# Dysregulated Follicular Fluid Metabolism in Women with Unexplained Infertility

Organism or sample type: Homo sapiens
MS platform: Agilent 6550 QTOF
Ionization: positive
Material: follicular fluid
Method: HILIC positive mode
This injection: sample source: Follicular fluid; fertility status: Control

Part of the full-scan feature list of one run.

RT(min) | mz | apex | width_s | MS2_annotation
5.77 | 569.3745 | 2.4e4 | 31 |
5.77 | 640.4121 | 1.4e4 | 31 |
5.77 | 384.2600 | 1.4e4 | 44 |
5.77 | 526.3335 | 1.3e4 | 54 |
5.77 | 583.3903 | 1.2e4 | 39 |
5.77 | 512.3530 | 1.2e4 | 39 |
5.77 | 483.2928 | 1.1e4 | 59 |
5.77 | 283.1600 | 1.0e4 | 18 |
5.77 | 683.4533 | 9.1e3 | 26 |
5.77 | 121.0380 | 9.0e3 | 15 |
5.77 | 654.4269 | 8.3e3 | 44 |
5.81 | 118.0853 | 3.4e6 | 15 |
5.81 | 156.0404 | 3.3e5 | 18 |
5.81 | 229.1526 | 2.1e5 | 18 |
5.81 | 130.0849 | 7.9e4 | 15 |
5.81 | 235.0586 | 7.0e4 | 20 |
5.81 | 498.3378 | 2.9e4 | 31 |
5.81 | 427.3012 | 2.1e4 | 34 |
5.81 | 241.1516 | 1.3e4 | 15 |
5.81 | 336.1553 | 1.3e4 | 49 |
5.81 | 249.0740 | 1.2e4 | 18 |
5.81 | 297.1448 | 1.1e4 | 22 |
5.81 | 662.3939 | 1.1e4 | 49 |
5.81 | 612.4154 | 1.1e4 | 26 |
5.81 | 634.3991 | 1.1e4 | 39 |
5.81 | 314.2629 | 1.1e4 | 44 |
5.81 | 541.3771 | 1.0e4 | 34 |
5.81 | 243.2264 | 9.6e3 | 39 |
5.81 | 468.3267 | 8.4e3 | 44 |
5.87 | 370.4128 | 1.5e6 | 14 |
5.87 | 140.0667 | 5.1e5 | 14 |
5.87 | 296.3284 | 1.3e5 | 14 |
5.87 | 218.1364 | 1.2e5 | 9 |
5.87 | 410.4430 | 7.6e4 | 14 |
5.87 | 384.4271 | 4.1e4 | 14 |
5.87 | 520.3207 | 2.8e4 | 49 |
5.87 | 257.1443 | 2.5e4 | 14 |
5.87 | 591.3578 | 2.4e4 | 44 |
5.87 | 131.1162 | 2.3e4 | 20 |
5.87 | 449.2841 | 2.1e4 | 49 |
5.87 | 283.2193 | 1.3e4 | 53 |
5.87 | 326.2617 | 1.3e4 | 59 |
5.87 | 563.3615 | 1.2e4 | 59 |
5.87 | 456.3299 | 9.7e3 | 9 |
5.87 | 397.2963 | 9.0e3 | 49 |
6.01 | 974.8047 | 1.2e4 | 41 |
6.34 | 226.9492 | 1.0e5 | 44 |
6.34 | 158.9623 | 4.6e4 | 44 |
6.34 | 430.9094 | 3.0e4 | 44 |
6.34 | 362.9228 | 2.5e4 | 44 |
6.34 | 566.8831 | 1.4e4 | 44 |
6.34 | 634.8703 | 1.4e4 | 41 |
6.44 | 215.0980 | 2.8e4 | 16 |
6.44 | 449.2832 | 1.4e4 | 30 |
6.44 | 520.3197 | 1.4e4 | 26 |
6.44 | 369.3024 | 9.8e3 | 22 |
6.44 | 255.2245 | 9.4e3 | 26 |
6.53 | 204.1210 | 5.2e5 | 22 |
6.53 | 326.2609 | 1.3e4 | 26 |
6.53 | 427.3025 | 1.1e4 | 20 |
6.53 | 283.2191 | 1.1e4 | 26 |
6.53 | 634.3977 | 1.1e4 | 22 |
6.53 | 563.3617 | 1.0e4 | 22 |
6.53 | 591.3563 | 8.9e3 | 30 |
6.53 | 541.3794 | 8.6e3 | 16 |
6.62 | 363.2013 | 1.5e4 | 35 |
6.68 | 160.0323 | 4.2e4 | 17 |
6.68 | 162.0479 | 4.1e4 | 17 |
6.68 | 188.1734 | 3.8e4 | 28 |
6.68 | 405.2114 | 2.7e4 | 24 |
6.68 | 322.1757 | 2.4e4 | 28 |
6.68 | 226.1025 | 1.9e4 | 22 |
6.68 | 393.2120 | 1.8e4 | 24 |
6.68 | 266.1568 | 1.3e4 | 16 |
6.68 | 421.2077 | 1.3e4 | 24 |
6.68 | 186.9095 | 1.3e4 | 21 |
6.68 | 448.2539 | 1.2e4 | 24 |
6.68 | 407.1931 | 1.0e4 | 24 |
6.68 | 390.1628 | 9.0e3 | 21 |
6.68 | 167.0294 | 8.4e3 | 22 |
6.75 | 320.1589 | 1.1e5 | 16 |
6.75 | 203.0506 | 1.0e5 | 16 |
6.75 | 305.1111 | 9.9e4 | 21 |
6.75 | 391.1952 | 8.5e4 | 21 |
6.75 | 234.0743 | 7.7e4 | 21 |
6.75 | 462.2319 | 6.5e4 | 19 |
6.75 | 116.0693 | 6.4e4 | 19 |
6.75 | 376.1475 | 4.4e4 | 21 |
6.75 | 225.1295 | 3.4e4 | 16 |
6.75 | 164.9278 | 3.2e4 | 50 |
6.75 | 348.1529 | 3.1e4 | 21 | C17H22N3O5+
6.75 | 350.1706 | 3.0e4 | 63 |
6.75 | 182.0769 | 2.8e4 | 21 |
6.75 | 505.2738 | 2.2e4 | 21 |
6.75 | 336.1555 | 2.2e4 | 28 |
6.75 | 476.2477 | 2.1e4 | 21 |
6.75 | 434.2373 | 2.1e4 | 26 |
6.75 | 474.2312 | 2.0e4 | 21 |
6.75 | 576.3104 | 1.9e4 | 16 |
6.75 | 245.0721 | 1.8e4 | 16 |
